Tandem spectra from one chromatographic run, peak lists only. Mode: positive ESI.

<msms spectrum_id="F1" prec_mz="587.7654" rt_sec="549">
<masses>87.043 99.079 117.090 118.094 137.106 146.110 166.132 175.132 204.153 233.173 234.173 291.226 584.456 585.404</masses>
<heights>20.9 19.3 89.1 14.2 13.7 26.4 15.1 100.0 21.5 47.0 15.7 14.4 11.1 15.8</heights>
</msms>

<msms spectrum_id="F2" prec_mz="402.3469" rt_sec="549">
<masses>109.063 136.051 137.058 138.066 146.097 163.085 163.111 177.091 178.096 226.165 246.227 344.328 400.393 402.350</masses>
<heights>4.0 14.7 31.8 20.8 8.8 4.8 3.9 15.8 8.8 5.0 3.9 12.8 25.7 100.0</heights>
</msms>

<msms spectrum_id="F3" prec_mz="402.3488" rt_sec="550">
<masses>111.118 123.078 133.065 136.051 137.060 138.065 150.065 164.081 177.089 178.093 192.109 400.295 400.397 402.348</masses>
<heights>2.2 1.8 1.4 9.4 19.1 7.0 3.1 2.2 18.0 5.3 2.6 2.8 11.6 100.0</heights>
</msms>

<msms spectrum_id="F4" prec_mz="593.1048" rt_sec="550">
<masses>81.030 87.044 99.079 101.096 117.091 157.107 175.133 186.121 215.141 233.172 244.164 273.182 310.311 337.264</masses>
<heights>22.6 15.3 16.8 13.5 100.0 10.0 50.0 30.1 19.6 22.3 9.2 9.8 26.3 10.7</heights>
</msms>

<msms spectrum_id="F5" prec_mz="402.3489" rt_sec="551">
<masses>83.088 123.041 136.054 137.059 138.067 150.067 163.074 177.091 178.092 191.103 192.114 344.327 400.391 402.348</masses>
<heights>1.1 1.4 5.1 20.5 7.8 3.1 3.0 17.5 1.6 1.9 1.6 1.3 7.5 100.0</heights>
</msms>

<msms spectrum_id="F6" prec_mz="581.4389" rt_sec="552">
<masses>581.319 581.439 581.575</masses>
<heights>0.8 100.0 0.5</heights>
</msms>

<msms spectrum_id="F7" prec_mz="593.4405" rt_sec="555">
<masses>81.030 117.090 175.131 186.123 204.160 215.143 233.176 244.167 260.860 291.216 310.311 349.251 389.244 487.322</masses>
<heights>16.0 100.0 85.6 11.9 13.7 24.0 37.7 17.2 11.3 41.4 10.9 22.9 14.8 12.9</heights>
</msms>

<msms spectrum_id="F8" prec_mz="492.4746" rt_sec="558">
<masses>98.984 157.122 173.116 215.789 236.238 237.239 242.287 264.264 265.268 279.258 308.231 363.166 419.227 453.332</masses>
<heights>22.7 15.5 13.8 16.0 100.0 21.5 15.5 18.2 20.4 15.5 16.6 16.6 13.8 21.0</heights>
</msms>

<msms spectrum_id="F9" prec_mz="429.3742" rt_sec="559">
<masses>137.057 165.050 165.090 167.072 177.093 188.080 193.084 203.107 205.127 344.331 395.330 427.302 427.381 429.377</masses>
<heights>15.3 11.5 40.0 13.5 14.7 17.4 13.8 11.8 19.4 53.8 13.5 62.1 12.9 100.0</heights>
</msms>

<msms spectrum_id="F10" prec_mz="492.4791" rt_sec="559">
<masses>98.982 211.199 224.236 236.238 237.241 256.253 264.268 265.267 292.300 298.348 435.384 474.476 489.493 492.481</masses>
<heights>9.7 10.1 12.4 100.0 22.6 11.5 39.6 27.7 13.8 10.1 18.4 10.1 10.6 58.5</heights>
</msms>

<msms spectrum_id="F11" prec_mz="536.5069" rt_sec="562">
<masses>250.255 252.272 262.251 263.257 264.269 265.274 282.279 299.298 314.203 359.272 518.499 519.498 534.410 534.562</masses>
<heights>13.0 12.1 88.5 30.0 30.3 17.3 56.1 15.5 10.9 13.0 100.0 36.4 13.0 16.4</heights>
</msms>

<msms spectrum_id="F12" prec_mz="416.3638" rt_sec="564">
<masses>119.085 151.073 152.075 162.100 164.082 191.104 205.121 217.176 344.334 358.361 375.297 414.370 414.408 416.364</masses>
<heights>8.5 62.8 7.3 5.1 10.7 25.2 6.3 5.3 9.0 6.3 6.3 6.3 23.5 100.0</heights>
</msms>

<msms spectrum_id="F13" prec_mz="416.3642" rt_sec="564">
<masses>81.072 135.080 150.065 151.074 152.080 153.089 163.075 177.096 180.133 191.106 205.126 344.335 414.408 416.363</masses>
<heights>2.5 3.1 10.5 48.6 5.6 3.8 2.4 2.7 2.8 12.1 6.2 2.9 9.4 100.0</heights>
</msms>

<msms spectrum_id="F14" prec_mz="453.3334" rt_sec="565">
<masses>81.071 109.099 124.084 187.035 188.034 261.187 275.259 393.195 411.336 411.362 412.363 447.874 451.411 453.329</masses>
<heights>7.1 6.3 5.8 41.7 7.4 7.7 8.2 5.3 6.6 7.4 6.9 5.3 10.6 100.0</heights>
</msms>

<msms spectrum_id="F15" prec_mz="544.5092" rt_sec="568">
<masses>149.137 252.270 262.250 264.265 265.269 282.286 311.293 472.412 473.416 475.472 526.499 527.486 542.376 544.511</masses>
<heights>10.3 12.7 8.9 100.0 20.9 9.1 13.0 34.2 22.7 9.1 10.6 10.6 10.0 58.4</heights>
</msms>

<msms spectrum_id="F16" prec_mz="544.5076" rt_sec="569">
<masses>91.049 252.271 262.247 264.268 265.268 266.289 282.277 283.279 472.417 506.505 524.511 526.491 527.495 544.511</masses>
<heights>16.0 28.7 19.8 100.0 33.1 17.4 19.8 15.4 15.4 17.4 22.2 21.8 23.9 91.5</heights>
</msms>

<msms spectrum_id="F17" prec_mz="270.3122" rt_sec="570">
<masses>85.104 141.068 243.174 270.315</masses>
<heights>6.0 9.7 5.7 100.0</heights>
</msms>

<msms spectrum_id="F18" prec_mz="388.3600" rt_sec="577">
<masses>121.099 135.120 147.119 159.117 162.091 206.193 259.235 283.149 341.193 344.330 369.354 370.354 386.380 388.357</masses>
<heights>3.6 3.9 6.7 4.3 10.7 3.7 3.7 4.3 5.9 7.7 5.1 7.1 26.1 100.0</heights>
</msms>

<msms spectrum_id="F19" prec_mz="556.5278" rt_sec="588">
<masses>87.044 151.120 254.278 263.243 267.299 270.282 284.295 461.371 538.526 539.522 553.342 553.843 554.433 556.533</masses>
<heights>31.6 14.3 11.8 12.1 14.7 14.7 20.2 12.5 43.0 31.2 12.9 39.3 36.0 100.0</heights>
</msms>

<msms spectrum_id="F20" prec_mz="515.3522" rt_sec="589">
<masses>128.071 130.086 247.168 270.217 275.193 283.182 444.419 469.312 470.307 512.475 513.348 513.418 513.447 515.357</masses>
<heights>7.8 6.8 7.1 6.5 9.4 7.4 9.4 9.4 9.7 7.1 17.5 12.3 21.7 100.0</heights>
</msms>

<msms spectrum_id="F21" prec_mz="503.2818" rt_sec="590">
<masses>173.129 175.152 184.075 264.271 280.253 305.239 324.227 457.280 458.281 500.244 500.455 501.318 501.427 503.284</masses>
<heights>5.9 6.8 5.6 6.3 9.9 5.4 8.2 10.3 4.9 8.0 4.7 12.4 4.9 100.0</heights>
</msms>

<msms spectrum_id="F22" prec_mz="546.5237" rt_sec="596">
<masses>123.025 127.076 166.917 189.159 216.224 252.266 264.268 265.271 282.278 283.294 528.513 544.394 544.484 546.528</masses>
<heights>11.7 11.7 10.0 11.4 14.1 27.4 100.0 30.4 40.8 10.7 10.4 12.0 12.4 76.9</heights>
</msms>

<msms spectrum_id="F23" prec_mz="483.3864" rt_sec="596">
<masses>87.044 115.049 206.116 208.133 313.277 357.184 365.960 391.801 416.379 464.391 480.541 481.247 481.758 483.387</masses>
<heights>31.5 27.0 28.1 27.0 62.9 41.6 46.1 28.1 43.8 31.5 74.2 29.2 39.3 100.0</heights>
</msms>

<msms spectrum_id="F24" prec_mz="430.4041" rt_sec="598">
<masses>81.064 123.119 137.058 151.146 161.131 167.083 173.133 217.177 255.210 373.369 428.343 428.373 428.427 430.406</masses>
<heights>5.7 7.0 5.7 5.9 8.6 6.5 5.7 5.9 4.9 6.7 5.3 6.1 24.0 100.0</heights>
</msms>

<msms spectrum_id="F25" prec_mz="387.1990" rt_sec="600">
<masses>175.093 203.169 207.130 219.199 285.002 316.295 322.319 332.269 340.197 341.194 370.360 385.264 385.356 387.199</masses>
<heights>5.1 5.7 4.6 5.7 4.4 25.7 4.8 4.4 4.4 10.6 7.0 34.0 4.4 100.0</heights>
</msms>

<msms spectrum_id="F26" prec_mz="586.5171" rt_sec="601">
<masses>117.068 155.106 228.117 235.149 264.269 298.318 327.753 566.549 572.548 583.470 583.917 584.408 584.523 586.520</masses>
<heights>4.4 4.4 5.0 5.0 13.5 4.4 5.9 5.0 7.5 6.5 4.9 7.2 5.7 100.0</heights>
</msms>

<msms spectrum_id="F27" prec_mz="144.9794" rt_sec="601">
<masses>121.965 122.967 123.972 131.960 144.981</masses>
<heights>100.0 2.5 2.3 18.9 17.3</heights>
</msms>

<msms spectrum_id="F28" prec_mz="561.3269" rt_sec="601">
<masses>124.086 252.268 264.268 265.268 282.279 283.289 528.515 546.525 547.531 559.381 561.326</masses>
<heights>3.1 9.4 100.0 11.7 18.4 3.3 5.6 48.6 2.5 15.4 20.5</heights>
</msms>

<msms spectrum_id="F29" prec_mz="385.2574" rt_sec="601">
<masses>115.966 188.144 283.152 316.299 317.308 340.313 341.188 342.200 343.049 366.379 383.232 383.274 383.446 385.262</masses>
<heights>16.7 23.6 27.1 43.1 15.3 17.4 52.1 15.3 16.0 13.9 26.4 100.0 31.2 76.4</heights>
</msms>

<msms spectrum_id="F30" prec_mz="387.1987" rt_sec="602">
<masses>133.083 157.099 218.186 232.176 283.147 285.156 316.300 317.295 341.200 344.326 385.110 385.253 385.289 387.197</masses>
<heights>6.8 6.3 7.1 8.4 6.6 6.0 30.2 21.0 13.9 14.4 6.8 37.5 13.1 100.0</heights>
</msms>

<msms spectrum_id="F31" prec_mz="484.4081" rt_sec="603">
<masses>115.055 145.107 208.131 216.070 222.151 259.223 268.171 275.107 327.310 400.396 481.329 481.546 482.403 484.414</masses>
<heights>7.7 7.5 10.0 6.1 7.0 6.1 6.3 8.4 6.1 6.6 7.2 14.7 7.0 100.0</heights>
</msms>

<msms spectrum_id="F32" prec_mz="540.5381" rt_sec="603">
<masses>256.265 280.295 282.283 283.269 284.293 298.309 316.331 355.212 522.525 523.524 537.529 538.341 538.533 540.535</masses>
<heights>15.0 15.8 20.1 9.4 16.9 21.2 9.9 12.9 45.8 26.0 26.3 13.4 29.0 100.0</heights>
</msms>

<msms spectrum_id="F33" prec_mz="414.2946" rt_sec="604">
<masses>137.101 158.078 190.902 200.120 218.070 247.201 266.173 291.845 302.043 344.328 346.355 358.333 362.352</masses>
<heights>38.1 36.9 32.2 25.0 36.9 19.0 19.0 25.0 26.2 100.0 42.8 22.6 33.3</heights>
</msms>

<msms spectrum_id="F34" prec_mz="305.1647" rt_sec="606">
<masses>80.051 123.118 137.130 138.996 165.124 173.083 183.086 303.136 303.161 303.292</masses>
<heights>86.0 62.8 51.2 76.7 55.8 100.0 79.0 72.1 65.1 86.0</heights>
</msms>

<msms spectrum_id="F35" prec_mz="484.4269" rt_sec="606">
<masses>131.084 144.078 168.976 177.165 178.123 190.085 223.155 300.264 441.393 464.395 481.424 481.542 482.344 482.403</masses>
<heights>47.3 45.5 69.1 52.7 54.5 67.3 65.5 54.5 45.5 54.5 49.1 67.3 83.6 100.0</heights>
</msms>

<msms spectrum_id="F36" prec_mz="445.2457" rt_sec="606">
<masses>152.070 163.144 190.098 199.168 218.202 288.188 341.186 384.346 399.250 401.239 442.438 443.298 443.335 443.441</masses>
<heights>13.1 8.9 12.1 12.6 9.3 12.1 20.6 14.5 9.8 13.6 23.8 83.7 100.0 16.4</heights>
</msms>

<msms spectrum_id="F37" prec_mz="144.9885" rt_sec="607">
<masses>98.948 103.956 121.965 131.962</masses>
<heights>2.1 3.3 100.0 12.2</heights>
</msms>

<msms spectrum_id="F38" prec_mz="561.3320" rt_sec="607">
<masses>124.089 125.089 243.186 264.266 282.280 415.359 457.277 473.268 515.329 549.189 559.309 559.381 559.517 561.328</masses>
<heights>6.3 5.0 4.6 10.1 6.4 4.4 5.1 4.6 9.1 4.8 6.8 86.5 21.1 100.0</heights>
</msms>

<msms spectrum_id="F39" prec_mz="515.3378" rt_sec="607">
<masses>132.096 171.132 222.204 256.270 283.263 294.183 354.817 372.360 373.378 425.713 469.319 487.661 512.377 512.787</masses>
<heights>68.8 50.0 68.8 77.1 100.0 87.5 77.1 62.5 58.3 73.0 60.4 66.7 87.5 56.3</heights>
</msms>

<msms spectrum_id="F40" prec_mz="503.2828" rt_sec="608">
<masses>87.042 117.957 201.013 213.157 373.370 389.234 399.237 457.290 458.270 459.262 459.378 501.338 501.458 503.285</masses>
<heights>5.2 5.7 4.3 4.7 5.6 7.0 7.7 5.9 5.0 5.2 4.9 9.6 4.7 100.0</heights>
</msms>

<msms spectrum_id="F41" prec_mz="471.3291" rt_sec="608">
<masses>134.082 195.122 213.241 239.239 246.041 302.121 323.143 348.194 376.206 451.479 468.345 469.214 471.329</masses>
<heights>6.4 8.5 5.0 6.2 6.2 5.0 5.9 4.0 4.3 5.0 3.8 5.7 100.0</heights>
</msms>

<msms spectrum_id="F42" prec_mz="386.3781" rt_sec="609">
<masses>87.042 139.108 146.080 188.144 202.156 231.209 316.306 317.299 338.342 339.351 341.186 342.187 381.006 386.379</masses>
<heights>9.9 9.9 8.8 11.7 10.3 10.3 30.0 16.1 25.6 12.1 13.2 6.6 10.6 100.0</heights>
</msms>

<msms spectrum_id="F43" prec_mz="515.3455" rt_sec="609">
<masses>112.077 116.071 128.067 135.079 141.153 275.198 337.236 371.280 496.469 512.364 512.404 512.516 513.370 513.451</masses>
<heights>60.9 56.5 100.0 43.5 54.3 56.5 36.9 47.8 56.5 45.6 58.7 54.3 65.2 78.3</heights>
</msms>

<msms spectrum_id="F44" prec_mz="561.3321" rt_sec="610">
<masses>126.083 130.086 203.120 209.129 209.215 256.846 268.261 515.328 533.340 556.459 558.457 559.382 559.521 561.329</masses>
<heights>4.8 5.0 5.3 4.7 5.0 10.6 5.5 10.9 8.3 5.9 5.0 100.0 22.2 79.2</heights>
</msms>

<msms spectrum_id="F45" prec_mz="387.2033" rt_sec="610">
<masses>191.173 216.183 221.131 316.293 317.295 341.186 370.182 385.257 385.292 385.388 387.200</masses>
<heights>5.5 9.0 8.7 34.1 11.3 16.7 10.9 19.3 6.8 7.1 100.0</heights>
</msms>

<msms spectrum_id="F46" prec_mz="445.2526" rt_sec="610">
<masses>124.035 341.189 342.197 352.270 354.322 370.342 399.233 401.400 442.438 443.259 443.294 443.339 443.399 443.461</masses>
<heights>14.8 19.7 13.1 14.8 13.7 13.1 18.6 13.7 31.7 32.2 100.0 15.3 12.6 15.8</heights>
</msms>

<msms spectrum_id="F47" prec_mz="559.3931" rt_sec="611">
<masses>87.044 226.112 289.116 348.278 355.354 365.271 372.365 396.838 457.274 486.431 515.320 515.358 556.383 557.547</masses>
<heights>31.8 29.4 32.9 40.0 29.4 37.7 31.8 37.7 36.5 37.7 43.6 41.2 100.0 32.9</heights>
</msms>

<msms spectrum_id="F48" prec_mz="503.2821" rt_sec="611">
<masses>133.102 140.041 336.996 429.380 449.116 457.274 457.990 458.284 501.300 501.344 501.368 501.453 501.488 503.279</masses>
<heights>8.3 8.7 5.9 5.9 6.4 20.3 7.1 9.5 6.6 12.1 14.4 7.3 6.1 100.0</heights>
</msms>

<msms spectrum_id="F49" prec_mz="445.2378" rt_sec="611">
<masses>230.011 372.373 379.303 399.236 401.230 402.869 435.230 442.436 443.299 443.343 443.442 445.238</masses>
<heights>6.9 6.9 5.7 17.9 3.9 5.7 9.6 16.2 25.8 32.9 21.6 100.0</heights>
</msms>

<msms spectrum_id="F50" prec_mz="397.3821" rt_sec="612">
<masses>81.069 132.083 149.125 159.123 161.130 162.134 175.143 177.163 261.260 265.310 315.309 344.336 395.311 397.380</masses>
<heights>6.5 8.6 6.7 8.2 6.7 6.5 7.3 9.6 7.6 7.8 8.0 7.1 6.9 100.0</heights>
</msms>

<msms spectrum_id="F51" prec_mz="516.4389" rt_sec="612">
<masses>98.984 218.199 312.988 313.286 339.121 341.289 372.379 372.983 414.375 496.416 513.346 513.400 514.335 516.445</masses>
<heights>37.3 40.3 55.2 58.2 52.2 61.2 43.3 44.8 32.8 35.8 32.8 58.2 62.7 100.0</heights>
</msms>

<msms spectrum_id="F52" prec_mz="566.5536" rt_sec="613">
<masses>266.278 281.290 282.278 284.258 284.294 299.294 302.313 309.322 310.309 548.545 549.545 549.595 564.433 566.553</masses>
<heights>25.1 8.0 11.0 9.2 35.5 9.2 22.5 9.2 11.3 54.3 11.2 7.7 9.4 100.0</heights>
</msms>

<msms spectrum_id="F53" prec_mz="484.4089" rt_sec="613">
<masses>178.117 182.112 196.135 208.131 236.170 282.229 313.128 400.398 418.375 438.323 464.392 481.553 482.279 482.401</masses>
<heights>34.2 35.4 91.1 79.7 32.9 30.4 35.4 48.1 48.1 46.8 35.4 34.2 35.4 100.0</heights>
</msms>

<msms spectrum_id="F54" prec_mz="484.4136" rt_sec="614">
<masses>81.069 144.082 146.099 160.078 196.144 208.134 222.144 224.163 227.200 344.333 464.396 481.201 481.854 484.415</masses>
<heights>4.8 9.6 6.9 5.1 6.9 6.5 4.8 8.0 7.6 9.6 10.3 6.7 7.1 100.0</heights>
</msms>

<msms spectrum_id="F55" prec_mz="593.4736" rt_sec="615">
<masses>85.102 122.945 167.139 195.127 310.312 311.313 313.266 343.171 530.410 532.427 590.353 590.409 590.688 591.367</masses>
<heights>50.6 27.0 27.0 42.7 62.9 38.2 27.0 24.7 40.4 30.3 46.1 86.5 37.1 100.0</heights>
</msms>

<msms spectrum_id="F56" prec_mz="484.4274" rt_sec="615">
<masses>144.079 196.130 208.132 220.995 223.151 308.244 392.297 400.365 401.364 427.162 464.388 465.384 482.264 482.400</masses>
<heights>24.4 26.7 100.0 17.0 20.0 23.7 17.8 24.4 23.7 18.5 26.7 20.7 60.0 18.5</heights>
</msms>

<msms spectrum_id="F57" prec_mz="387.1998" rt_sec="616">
<masses>155.881 160.111 190.119 221.133 229.076 260.069 295.181 316.308 317.299 318.316 341.190 385.184 385.257 387.196</masses>
<heights>9.3 6.5 4.5 6.9 4.8 4.3 6.9 15.6 12.7 7.7 18.4 5.3 38.7 100.0</heights>
</msms>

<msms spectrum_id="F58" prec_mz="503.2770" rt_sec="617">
<masses>117.958 186.180 306.804 312.288 341.192 399.240 400.678 457.287 459.252 500.470 501.320 501.357 501.454 503.282</masses>
<heights>8.0 5.6 7.7 7.1 6.8 6.5 8.6 16.7 4.9 6.8 5.2 8.3 14.8 100.0</heights>
</msms>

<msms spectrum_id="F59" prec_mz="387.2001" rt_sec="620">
<masses>133.087 173.027 177.119 185.087 225.040 316.273 316.301 318.309 319.314 330.309 341.193 385.260 385.289 387.197</masses>
<heights>4.9 4.3 7.9 5.3 4.7 5.1 10.5 7.3 8.1 11.1 14.2 24.9 11.3 100.0</heights>
</msms>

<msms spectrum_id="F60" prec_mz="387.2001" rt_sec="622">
<masses>87.044 139.066 168.978 177.980 204.187 316.300 318.301 341.199 385.258 387.198</masses>
<heights>5.3 7.9 6.1 5.6 7.6 10.9 4.6 8.1 28.4 100.0</heights>
</msms>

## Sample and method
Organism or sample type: Homo sapiens
MS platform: maXis
Study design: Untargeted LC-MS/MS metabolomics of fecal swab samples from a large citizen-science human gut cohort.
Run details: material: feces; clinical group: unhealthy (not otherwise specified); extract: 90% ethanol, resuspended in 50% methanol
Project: AmericanGut3K dataset
Tags: Fecal
MassIVE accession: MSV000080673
